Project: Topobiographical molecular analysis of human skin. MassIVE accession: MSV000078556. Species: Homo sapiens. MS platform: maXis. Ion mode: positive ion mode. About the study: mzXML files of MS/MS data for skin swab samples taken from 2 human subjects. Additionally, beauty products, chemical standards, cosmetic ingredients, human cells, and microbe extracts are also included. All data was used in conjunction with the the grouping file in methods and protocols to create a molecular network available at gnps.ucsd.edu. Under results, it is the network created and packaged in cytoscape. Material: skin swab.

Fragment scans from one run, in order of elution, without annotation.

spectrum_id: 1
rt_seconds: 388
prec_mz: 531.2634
mz: [177.114,227.132,243.120,253.214,254.143,451.300,452.396,481.509,529.344,531.256]
rel_int: [14,7,8,7,11,12,9,7,17,100]

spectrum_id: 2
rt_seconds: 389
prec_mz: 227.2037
mz: [111.118,121.100,123.115,135.117,139.114,149.133,153.128,191.180,192.183,209.189]
rel_int: [22,24,21,61,25,30,24,100,20,55]

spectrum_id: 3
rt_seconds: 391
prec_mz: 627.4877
mz: [323.257,324.265,325.235,326.239,327.239,330.210,585.384,587.348,625.310,625.442]
rel_int: [10,4,100,22,3,4,4,3,4,4]

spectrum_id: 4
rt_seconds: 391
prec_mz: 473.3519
mz: [124.119,133.084,155.096,200.034,218.103,221.141,232.125,283.155,471.279,473.345]
rel_int: [6,13,7,6,7,6,6,13,6,100]

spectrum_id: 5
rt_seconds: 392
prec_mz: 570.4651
mz: [177.109,283.158,353.217,371.224,372.230,510.398,553.430,554.435,567.365,570.457]
rel_int: [13,13,15,11,16,14,60,14,11,100]

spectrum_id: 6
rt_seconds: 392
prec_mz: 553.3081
mz: [115.960,157.125,177.109,221.143,371.228,473.344,474.343,475.347,527.018,551.364]
rel_int: [9,9,12,9,22,100,23,13,8,10]

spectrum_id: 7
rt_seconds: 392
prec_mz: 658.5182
mz: [119.062,133.084,271.262,365.133,459.278,562.406,597.460,641.479,642.487,658.510]
rel_int: [6,8,7,6,8,7,6,28,14,100]

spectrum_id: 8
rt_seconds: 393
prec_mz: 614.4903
mz: [133.087,177.111,271.262,415.257,499.351,533.347,597.455,598.461,600.467,614.482]
rel_int: [7,6,5,10,9,7,31,11,5,100]

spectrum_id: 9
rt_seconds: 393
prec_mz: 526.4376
mz: [133.086,177.111,183.209,221.135,315.290,327.201,337.274,509.403,510.407,511.412]
rel_int: [14,14,16,13,13,26,12,100,22,14]

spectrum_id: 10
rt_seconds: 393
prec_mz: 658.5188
mz: [133.090,233.071,265.166,533.326,561.398,562.401,563.393,641.482,642.489,658.509]
rel_int: [11,6,8,7,19,6,6,25,12,100]

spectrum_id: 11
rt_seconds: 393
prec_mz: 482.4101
mz: [127.148,133.083,283.176,284.176,315.286,359.203,384.238,465.378,466.384,467.383]
rel_int: [10,11,70,11,14,11,16,100,34,13]

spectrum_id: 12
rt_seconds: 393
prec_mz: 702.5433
mz: [217.127,300.196,315.286,325.678,338.130,372.240,503.342,685.505,686.520,702.534]
rel_int: [7,7,10,7,7,9,10,19,13,100]

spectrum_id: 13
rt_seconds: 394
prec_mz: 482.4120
mz: [133.085,177.111,221.137,271.265,283.174,284.182,315.290,465.378,466.382,467.383]
rel_int: [10,14,5,10,31,6,6,100,21,5]

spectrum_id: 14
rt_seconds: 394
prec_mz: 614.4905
mz: [133.084,265.166,271.262,371.228,415.253,416.258,597.454,598.457,599.476,614.484]
rel_int: [8,8,9,8,11,9,40,14,10,100]

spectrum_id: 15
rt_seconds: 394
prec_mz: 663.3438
mz: [239.087,265.103,309.126,363.246,543.390,544.392,562.402,660.517,661.509,663.337]
rel_int: [8,4,4,9,15,5,4,9,4,100]

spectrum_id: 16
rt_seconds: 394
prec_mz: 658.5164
mz: [133.085,233.060,265.103,543.390,561.397,562.402,577.372,641.488,642.487,658.509]
rel_int: [8,6,8,16,69,20,7,32,13,100]

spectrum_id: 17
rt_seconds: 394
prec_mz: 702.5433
mz: [133.087,243.139,315.294,445.281,503.299,605.422,606.431,685.510,686.511,702.538]
rel_int: [7,7,9,9,7,54,23,27,6,100]

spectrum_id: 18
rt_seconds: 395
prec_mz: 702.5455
mz: [117.091,251.082,265.170,587.412,605.423,606.427,607.436,621.393,685.513,702.536]
rel_int: [6,7,7,20,100,50,9,6,21,93]

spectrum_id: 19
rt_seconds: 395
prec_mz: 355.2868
mz: [113.965,175.149,194.026,201.158,207.117,263.174,294.212,295.181,324.313,355.282]
rel_int: [6,5,6,6,6,6,6,8,6,100]

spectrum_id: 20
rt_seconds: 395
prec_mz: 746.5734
mz: [117.091,483.376,484.361,497.201,649.449,650.459,651.445,663.339,729.534,730.542]
rel_int: [14,34,18,14,100,21,20,19,26,20]

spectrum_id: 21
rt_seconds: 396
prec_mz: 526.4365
mz: [133.085,177.111,221.141,271.263,327.199,328.207,509.403,510.406,511.415,526.432]
rel_int: [16,18,10,6,28,8,100,20,9,75]

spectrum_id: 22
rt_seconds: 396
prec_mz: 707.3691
mz: [257.241,316.293,365.128,587.408,605.430,607.430,608.441,627.469,703.529,707.361]
rel_int: [8,8,8,39,20,10,12,16,21,100]

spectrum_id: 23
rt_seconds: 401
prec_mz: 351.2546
mz: [127.145,131.094,133.086,151.096,224.146,333.301,333.747,334.305,335.309,351.251]
rel_int: [8,9,14,58,9,27,9,16,9,100]

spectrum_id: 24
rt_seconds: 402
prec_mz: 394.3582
mz: [133.086,143.053,149.132,182.000,195.122,215.066,262.069,299.163,377.326,378.333]
rel_int: [15,5,6,6,43,5,6,5,100,9]

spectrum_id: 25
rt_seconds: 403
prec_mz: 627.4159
mz: [107.050,122.068,159.107,215.066,325.199,326.203,337.100,365.862,417.299,506.299]
rel_int: [9,8,7,9,100,23,8,7,8,8]

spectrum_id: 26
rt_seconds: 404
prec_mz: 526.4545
mz: [133.086,177.111,183.210,221.138,255.231,265.168,315.292,327.201,509.405,510.409]
rel_int: [20,26,15,24,11,15,14,53,100,37]

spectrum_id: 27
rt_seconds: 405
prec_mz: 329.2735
mz: [121.101,135.116,137.133,149.134,219.211,220.215,237.222,238.224,311.258,312.261]
rel_int: [19,30,19,13,100,20,93,13,51,16]

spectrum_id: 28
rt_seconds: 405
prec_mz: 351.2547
mz: [109.099,133.087,151.096,209.154,230.136,333.300,348.745,348.790,349.241,351.251]
rel_int: [2,2,16,2,3,5,3,3,3,100]

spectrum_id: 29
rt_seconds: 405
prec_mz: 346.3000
mz: [135.117,137.136,219.212,220.214,230.135,237.222,255.234,256.235,311.255,329.278]
rel_int: [13,21,75,32,27,100,18,13,40,18]

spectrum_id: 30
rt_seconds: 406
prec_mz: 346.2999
mz: [123.116,135.117,149.132,171.136,219.210,223.049,237.222,255.233,311.259,329.266]
rel_int: [17,20,25,22,54,21,100,21,44,15]

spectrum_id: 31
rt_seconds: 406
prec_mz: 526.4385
mz: [133.085,177.112,183.212,239.151,315.289,327.203,509.404,510.407,523.216,526.434]
rel_int: [10,15,13,12,8,54,100,41,8,67]

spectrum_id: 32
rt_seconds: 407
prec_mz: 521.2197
mz: [121.100,169.118,285.179,297.176,315.186,321.174,322.165,504.373,519.372,521.215]
rel_int: [8,5,7,9,5,5,5,6,7,100]

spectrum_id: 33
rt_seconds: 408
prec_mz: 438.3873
mz: [127.148,133.086,177.111,239.150,240.148,271.258,421.353,422.357,423.360,436.201]
rel_int: [11,23,11,60,11,16,100,22,12,11]

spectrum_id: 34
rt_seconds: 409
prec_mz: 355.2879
mz: [95.085,117.057,142.936,241.032,245.226,263.235,297.167,313.293,337.272,353.174]
rel_int: [38,32,59,34,68,48,37,39,66,100]

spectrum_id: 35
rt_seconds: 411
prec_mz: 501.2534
mz: [137.105,142.936,151.115,177.085,205.193,214.225,397.284,422.386,498.360,501.248]
rel_int: [3,5,3,3,3,3,5,4,5,100]

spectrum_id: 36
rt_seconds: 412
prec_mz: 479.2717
mz: [177.111,205.196,223.206,237.220,241.217,283.175,399.308,400.309,413.143,465.381]
rel_int: [16,12,11,8,18,42,100,27,10,40]

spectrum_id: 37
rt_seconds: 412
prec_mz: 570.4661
mz: [133.087,177.111,283.180,329.197,371.225,372.233,553.427,554.439,555.425,570.458]
rel_int: [15,21,15,8,92,24,64,9,20,100]

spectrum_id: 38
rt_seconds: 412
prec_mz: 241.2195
mz: [109.100,121.102,123.117,125.095,135.115,149.133,167.143,205.195,206.198,223.206]
rel_int: [23,14,20,22,39,31,23,100,23,30]

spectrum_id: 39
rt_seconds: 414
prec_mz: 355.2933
mz: [149.135,156.152,233.162,245.225,263.236,275.207,297.182,303.176,313.292,332.220]
rel_int: [35,29,31,37,100,28,31,28,45,35]

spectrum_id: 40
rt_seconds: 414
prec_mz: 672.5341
mz: [115.113,173.153,174.156,175.137,231.196,242.191,255.229,289.239,655.500,657.385]
rel_int: [99,100,38,41,28,28,54,39,55,30]

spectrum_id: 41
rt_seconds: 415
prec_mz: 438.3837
mz: [133.086,149.106,177.112,227.240,239.149,240.151,261.243,308.143,421.352,422.357]
rel_int: [28,8,19,7,100,17,8,9,43,16]

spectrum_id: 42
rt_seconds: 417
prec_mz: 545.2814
mz: [133.091,142.936,166.130,269.224,273.181,329.209,375.076,466.403,498.491,542.510]
rel_int: [41,100,43,43,64,67,45,53,43,78]

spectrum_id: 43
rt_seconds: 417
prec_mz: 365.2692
mz: [114.965,131.001,150.983,253.119,285.136,303.147,321.157,339.170,348.318,365.266]
rel_int: [23,16,16,17,23,27,16,32,19,100]

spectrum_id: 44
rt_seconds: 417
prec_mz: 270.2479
mz: [103.075,125.093,131.104,193.193,211.207,212.210,229.216,230.220,247.227,248.229]
rel_int: [6,4,5,4,8,4,100,22,36,11]

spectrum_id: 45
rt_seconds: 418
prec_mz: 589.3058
mz: [282.128,301.148,303.189,362.297,469.352,528.344,546.362,551.362,569.367,589.301]
rel_int: [22,10,14,11,13,10,23,15,26,100]

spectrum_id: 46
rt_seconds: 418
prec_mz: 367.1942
mz: [128.981,159.971,177.009,303.143,321.154,323.149,339.173,344.175,365.136,365.266]
rel_int: [15,16,13,33,26,17,35,16,100,50]

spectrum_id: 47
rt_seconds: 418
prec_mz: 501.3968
mz: [111.042,165.055,205.210,233.149,270.197,273.179,274.183,415.186,421.356,454.279]
rel_int: [10,10,9,9,11,100,18,9,10,10]

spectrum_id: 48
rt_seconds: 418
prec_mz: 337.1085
mz: [123.118,129.053,235.102,239.104,257.130,294.211,295.228,321.191,335.257,337.104]
rel_int: [6,6,7,7,7,10,7,7,10,100]

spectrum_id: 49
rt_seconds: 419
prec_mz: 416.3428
mz: [113.061,170.114,178.092,188.128,189.130,206.139,207.169,211.215,398.328,416.337]
rel_int: [5,5,7,100,12,25,5,5,6,32]

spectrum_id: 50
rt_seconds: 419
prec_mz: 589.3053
mz: [191.052,281.114,282.129,287.141,302.183,469.348,546.357,547.356,569.366,589.299]
rel_int: [7,8,13,8,6,7,8,7,15,100]

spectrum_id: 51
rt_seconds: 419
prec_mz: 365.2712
mz: [112.052,129.013,174.983,207.080,212.051,281.126,303.183,321.161,322.161,339.171]
rel_int: [48,60,50,45,50,52,48,48,48,100]

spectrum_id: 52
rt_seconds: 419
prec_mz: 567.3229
mz: [285.271,287.154,391.017,487.359,488.363,489.377,535.408,553.426,565.328,565.375]
rel_int: [9,9,13,100,29,14,8,13,9,9]

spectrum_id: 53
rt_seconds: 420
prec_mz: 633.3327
mz: [133.022,239.086,342.256,408.265,513.376,514.383,630.240,631.240,631.454,633.323]
rel_int: [9,15,10,10,15,11,37,18,10,100]

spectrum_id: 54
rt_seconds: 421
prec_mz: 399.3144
mz: [107.081,123.113,134.109,159.117,197.115,282.273,333.271,345.186,396.386,397.272]
rel_int: [32,32,44,35,36,41,35,38,42,100]

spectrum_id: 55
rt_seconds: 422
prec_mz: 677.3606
mz: [142.096,218.042,239.095,287.168,337.102,531.770,557.395,573.394,675.479,677.352]
rel_int: [8,8,9,8,9,9,9,8,9,100]

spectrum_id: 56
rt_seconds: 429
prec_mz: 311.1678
mz: [91.054,118.074,146.072,161.097,163.148,184.047,255.101,257.034,309.132,311.163]
rel_int: [7,13,11,30,8,8,13,8,12,100]

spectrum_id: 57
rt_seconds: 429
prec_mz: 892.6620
mz: [187.110,209.128,353.214,382.089,416.225,678.566,753.871,775.166,875.627,892.651]
rel_int: [8,8,8,8,7,8,8,7,15,100]

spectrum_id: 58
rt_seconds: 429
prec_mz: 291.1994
mz: [103.051,118.041,119.044,133.065,134.067,161.059,162.063,179.071,273.106,289.302]
rel_int: [12,19,8,16,8,100,25,38,8,9]

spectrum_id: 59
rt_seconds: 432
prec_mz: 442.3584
mz: [113.061,139.112,188.129,189.133,206.137,424.353,426.342,440.263,440.325,442.352]
rel_int: [7,7,100,9,27,8,6,6,6,26]

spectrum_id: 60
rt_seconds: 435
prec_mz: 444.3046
mz: [133.087,147.112,151.095,161.095,188.129,285.275,312.131,313.228,347.316,348.318]
rel_int: [9,6,22,6,7,9,7,6,100,23]

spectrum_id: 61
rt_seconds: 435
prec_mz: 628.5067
mz: [133.084,177.112,239.149,285.276,329.305,465.224,611.470,612.476,613.456,628.501]
rel_int: [7,10,6,7,6,7,51,13,7,100]

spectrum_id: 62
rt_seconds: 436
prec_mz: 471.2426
mz: [219.210,223.091,229.148,372.225,377.348,411.328,468.786,469.212,469.289,471.237]
rel_int: [4,4,4,4,4,5,4,8,4,100]

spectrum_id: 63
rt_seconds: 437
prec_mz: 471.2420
mz: [137.135,142.938,204.084,283.193,303.225,340.188,374.203,437.098,469.358,471.236]
rel_int: [2,3,2,2,2,2,2,2,3,100]

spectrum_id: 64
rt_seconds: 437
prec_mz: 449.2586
mz: [105.072,131.103,143.102,191.958,225.115,369.297,370.299,371.315,384.193,449.254]
rel_int: [7,7,11,8,8,100,27,9,8,14]

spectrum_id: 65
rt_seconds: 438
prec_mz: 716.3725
mz: [105.034,177.091,190.122,355.261,377.194,378.199,505.235,523.259,714.459,716.364]
rel_int: [22,100,15,13,57,20,12,12,12,24]

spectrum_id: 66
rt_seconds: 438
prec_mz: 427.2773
mz: [133.089,151.094,188.131,258.196,272.067,347.312,384.194,385.199,401.915,402.206]
rel_int: [10,8,9,6,6,12,100,41,6,8]

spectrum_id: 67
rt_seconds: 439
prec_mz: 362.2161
mz: [105.034,163.076,164.083,177.051,204.078,232.073,250.089,251.094,319.190,337.203]
rel_int: [29,100,23,22,20,64,32,22,34,21]

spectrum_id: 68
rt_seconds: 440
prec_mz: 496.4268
mz: [133.085,177.114,283.174,285.276,286.280,329.310,413.328,414.324,479.395,480.398]
rel_int: [20,19,23,17,11,9,17,9,100,38]

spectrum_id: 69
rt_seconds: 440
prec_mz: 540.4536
mz: [265.163,283.263,284.263,285.280,327.199,493.286,507.501,523.419,524.421,540.448]
rel_int: [14,32,20,28,29,14,23,100,36,58]

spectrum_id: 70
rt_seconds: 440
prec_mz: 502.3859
mz: [115.967,140.890,141.117,143.070,165.027,237.119,255.154,283.264,336.174,502.379]
rel_int: [11,10,10,10,10,10,12,30,11,100]

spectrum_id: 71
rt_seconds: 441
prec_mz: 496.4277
mz: [133.087,221.136,283.174,285.275,413.322,414.328,415.329,479.394,480.398,496.421]
rel_int: [29,13,13,25,77,41,12,100,53,39]

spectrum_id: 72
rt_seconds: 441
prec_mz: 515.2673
mz: [105.036,142.938,177.088,193.044,283.268,284.259,348.253,436.397,513.361,515.265]
rel_int: [8,19,7,8,10,8,9,13,11,100]

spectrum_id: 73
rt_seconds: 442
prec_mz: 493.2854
mz: [130.998,239.236,283.265,335.208,391.337,413.323,414.327,415.325,479.395,491.336]
rel_int: [3,4,10,4,4,100,23,6,9,3]

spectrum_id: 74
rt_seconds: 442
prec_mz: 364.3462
mz: [111.112,112.120,141.161,151.097,161.085,226.941,318.170,347.316,349.328,351.188]
rel_int: [16,15,15,100,16,14,16,83,18,16]

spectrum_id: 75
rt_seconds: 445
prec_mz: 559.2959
mz: [142.939,185.108,205.105,309.285,311.299,391.276,439.329,480.423,498.504,559.288]
rel_int: [18,7,8,13,8,7,13,10,8,100]

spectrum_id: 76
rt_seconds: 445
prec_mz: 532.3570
mz: [119.085,133.088,205.108,256.967,301.175,414.757,435.368,436.370,452.398,453.392]
rel_int: [28,9,10,9,9,9,100,28,50,14]

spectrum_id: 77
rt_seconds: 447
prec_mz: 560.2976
mz: [142.940,195.060,221.072,239.082,411.310,435.293,455.337,456.339,480.418,560.291]
rel_int: [20,9,8,9,7,12,17,8,14,100]

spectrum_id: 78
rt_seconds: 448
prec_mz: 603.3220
mz: [142.936,147.124,195.058,239.089,265.103,281.185,395.310,483.365,524.450,553.277]
rel_int: [62,33,52,100,48,33,34,74,37,34]

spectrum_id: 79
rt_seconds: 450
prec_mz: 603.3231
mz: [142.938,221.077,291.161,479.391,483.366,499.362,524.451,525.451,600.336,603.315]
rel_int: [7,3,3,3,6,3,7,3,3,100]

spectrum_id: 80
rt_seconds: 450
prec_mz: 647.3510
mz: [157.130,188.099,283.270,290.272,304.829,415.245,427.923,527.394,528.388,647.342]
rel_int: [6,6,6,6,6,6,8,12,10,100]

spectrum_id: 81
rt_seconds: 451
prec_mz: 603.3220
mz: [142.939,239.083,391.285,392.284,479.401,483.368,499.352,523.411,524.450,603.314]
rel_int: [7,7,4,4,4,7,4,6,5,100]

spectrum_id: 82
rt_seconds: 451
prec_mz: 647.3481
mz: [142.939,239.088,279.229,337.099,435.311,527.391,528.396,567.383,568.477,647.342]
rel_int: [10,8,4,5,4,13,12,7,6,100]

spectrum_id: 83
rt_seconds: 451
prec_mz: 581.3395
mz: [196.011,227.049,274.903,339.287,441.691,480.395,482.386,501.376,502.384,562.521]
rel_int: [8,9,10,9,8,12,10,100,44,8]

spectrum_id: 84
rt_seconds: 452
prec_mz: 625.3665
mz: [117.072,161.097,175.114,284.268,366.151,502.379,545.089,545.401,546.402,547.408]
rel_int: [4,4,5,5,4,6,5,100,37,13]

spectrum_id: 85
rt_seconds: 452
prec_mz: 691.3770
mz: [195.054,265.101,306.167,325.137,365.135,391.288,527.388,571.425,572.422,591.428]
rel_int: [38,28,25,25,31,36,26,100,32,35]

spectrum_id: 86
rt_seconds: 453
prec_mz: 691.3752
mz: [175.130,239.088,265.106,365.125,391.276,571.416,572.420,590.454,591.439,691.367]
rel_int: [3,5,3,4,5,22,8,4,4,100]

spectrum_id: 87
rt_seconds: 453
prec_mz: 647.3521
mz: [133.102,337.109,379.265,479.361,527.387,528.399,543.391,567.443,568.438,568.476]
rel_int: [41,37,36,36,63,37,44,100,56,43]

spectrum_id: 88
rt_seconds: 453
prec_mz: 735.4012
mz: [175.131,410.011,448.178,453.370,454.272,572.438,615.444,616.446,633.444,733.516]
rel_int: [25,28,27,25,25,49,100,47,35,31]

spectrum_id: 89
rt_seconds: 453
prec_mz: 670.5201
mz: [166.007,283.263,284.271,529.361,545.397,589.426,590.427,591.438,653.475,654.486]
rel_int: [10,44,17,9,14,100,27,12,16,13]

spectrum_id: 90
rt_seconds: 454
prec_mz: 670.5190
mz: [141.119,195.122,283.264,284.264,532.587,589.426,590.437,653.483,654.449,667.501]
rel_int: [8,10,48,14,9,100,25,20,9,12]

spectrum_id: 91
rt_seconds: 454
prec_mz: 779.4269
mz: [165.060,185.130,221.138,456.347,659.471,660.464,678.482,679.492,699.529,779.421]
rel_int: [9,7,7,7,23,9,19,10,13,100]

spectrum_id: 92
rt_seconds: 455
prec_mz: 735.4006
mz: [239.087,250.220,337.107,435.304,615.441,616.443,633.450,634.458,635.462,735.391]
rel_int: [6,5,6,6,35,16,6,6,7,100]

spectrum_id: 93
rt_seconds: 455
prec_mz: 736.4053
mz: [131.073,182.970,365.151,435.275,559.705,615.445,616.442,655.446,656.511,736.401]
rel_int: [17,17,18,18,22,91,33,18,18,100]

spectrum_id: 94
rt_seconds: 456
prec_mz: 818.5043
mz: [148.938,233.061,283.166,716.558,717.545,719.545,721.506,722.512,723.524,814.703]
rel_int: [9,9,9,10,8,10,100,68,14,10]

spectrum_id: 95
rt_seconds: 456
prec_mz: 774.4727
mz: [175.128,177.091,190.127,269.201,301.209,625.043,677.481,678.488,679.492,772.449]
rel_int: [7,8,9,7,7,6,100,26,21,9]

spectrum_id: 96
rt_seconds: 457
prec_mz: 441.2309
mz: [97.970,141.959,151.098,156.179,188.127,189.131,206.137,333.166,401.134,441.226]
rel_int: [6,5,8,6,19,6,12,5,5,100]

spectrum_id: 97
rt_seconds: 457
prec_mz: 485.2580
mz: [91.054,208.063,229.220,267.020,274.169,415.268,441.227,442.225,469.349,485.252]
rel_int: [6,7,7,7,6,6,8,6,8,100]

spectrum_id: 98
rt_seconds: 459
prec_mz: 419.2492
mz: [149.033,267.852,313.214,319.313,339.288,340.292,342.285,369.097,389.289,417.187]
rel_int: [8,8,8,8,100,31,9,8,8,11]

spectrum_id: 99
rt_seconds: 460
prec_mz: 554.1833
mz: [107.968,207.031,223.064,225.042,297.080,355.070,356.071,371.100,372.103,373.100]
rel_int: [16,17,66,43,28,31,21,100,47,20]

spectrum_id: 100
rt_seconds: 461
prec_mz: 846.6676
mz: [136.080,173.156,231.197,289.240,425.139,441.217,829.624,831.642,832.661,842.592]
rel_int: [57,100,95,75,55,59,57,75,55,73]

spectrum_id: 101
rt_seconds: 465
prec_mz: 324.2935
mz: [109.102,111.080,135.117,149.131,153.130,171.137,177.165,209.188,247.241,265.253]
rel_int: [25,27,21,22,29,22,22,24,100,91]

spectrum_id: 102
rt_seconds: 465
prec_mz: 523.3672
mz: [215.145,231.102,297.093,309.278,381.301,471.333,479.392,515.831,521.218,523.360]
rel_int: [11,8,8,11,8,8,15,10,34,100]

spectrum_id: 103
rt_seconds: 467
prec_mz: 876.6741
mz: [133.088,169.067,175.093,224.170,259.241,337.105,357.329,859.648,860.628,876.662]
rel_int: [6,5,5,5,5,5,5,6,7,100]

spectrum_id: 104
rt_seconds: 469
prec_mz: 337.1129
mz: [212.010,225.786,236.883,251.928,273.179,321.156,335.173,335.208]
rel_int: [100,92,76,84,84,76,76,52]

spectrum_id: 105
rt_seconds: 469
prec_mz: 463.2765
mz: [173.158,177.096,243.185,314.277,319.921,354.183,362.330,363.333,383.313,384.316]
rel_int: [6,4,4,5,4,5,8,6,100,32]

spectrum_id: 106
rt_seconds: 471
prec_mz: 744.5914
mz: [117.091,173.151,175.130,201.113,214.163,221.134,236.238,727.551,728.563,744.586]
rel_int: [7,12,11,7,7,9,8,15,13,100]

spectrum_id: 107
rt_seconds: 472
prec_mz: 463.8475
mz: [115.111,173.153,383.313,384.318,385.317,453.353,455.330,455.827,456.330,463.842]
rel_int: [20,18,100,47,23,25,36,54,20,54]

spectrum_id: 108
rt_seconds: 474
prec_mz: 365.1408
mz: [107.970,118.971,125.136,125.982,127.114,152.998,229.069,281.172,305.840,365.136]
rel_int: [6,4,4,4,5,4,4,4,4,100]

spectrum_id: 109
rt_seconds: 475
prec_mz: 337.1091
mz: [97.102,151.071,295.198,335.208,337.104]
rel_int: [6,6,7,5,100]

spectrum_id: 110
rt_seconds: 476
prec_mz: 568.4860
mz: [133.083,177.114,191.193,313.319,327.199,464.386,535.035,551.450,552.453,568.479]
rel_int: [13,26,11,15,24,10,10,71,32,100]

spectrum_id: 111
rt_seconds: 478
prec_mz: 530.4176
mz: [105.072,157.121,159.127,166.094,215.167,450.419,451.421,502.022,510.415,530.414]
rel_int: [15,25,15,15,18,26,15,18,27,100]

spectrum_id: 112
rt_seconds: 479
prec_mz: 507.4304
mz: [177.122,405.350,407.356,427.338,428.345,429.349,461.812,467.812,503.805,507.429]
rel_int: [10,8,8,100,52,12,9,9,8,18]

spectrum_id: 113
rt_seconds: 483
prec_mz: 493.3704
mz: [115.111,173.154,272.196,481.873,482.371,484.349,484.852,485.356,490.380,493.365]
rel_int: [25,40,25,46,40,100,52,29,21,69]

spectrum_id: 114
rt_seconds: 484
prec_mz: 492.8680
mz: [115.112,173.152,233.173,243.175,481.867,482.373,484.347,484.850,490.382,490.887]
rel_int: [35,93,32,33,100,66,98,64,33,33]

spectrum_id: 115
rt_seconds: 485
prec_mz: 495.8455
mz: [185.133,214.149,445.325,484.350,484.855,485.855,492.862,493.360,493.877,495.846]
rel_int: [25,25,22,53,56,21,100,40,32,65]

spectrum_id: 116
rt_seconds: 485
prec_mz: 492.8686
mz: [115.112,173.154,214.155,481.871,482.372,484.348,484.851,485.350,490.390,492.861]
rel_int: [37,62,39,80,100,81,54,41,49,97]

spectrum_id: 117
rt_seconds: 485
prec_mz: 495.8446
mz: [173.152,214.159,231.194,484.351,484.849,485.357,492.862,493.360,493.863,495.839]
rel_int: [29,22,25,68,51,20,36,59,28,100]

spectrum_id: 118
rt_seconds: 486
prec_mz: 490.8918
mz: [115.112,173.151,214.153,231.194,481.870,482.371,484.352,484.850,485.353,490.894]
rel_int: [29,66,31,22,100,45,53,23,31,24]
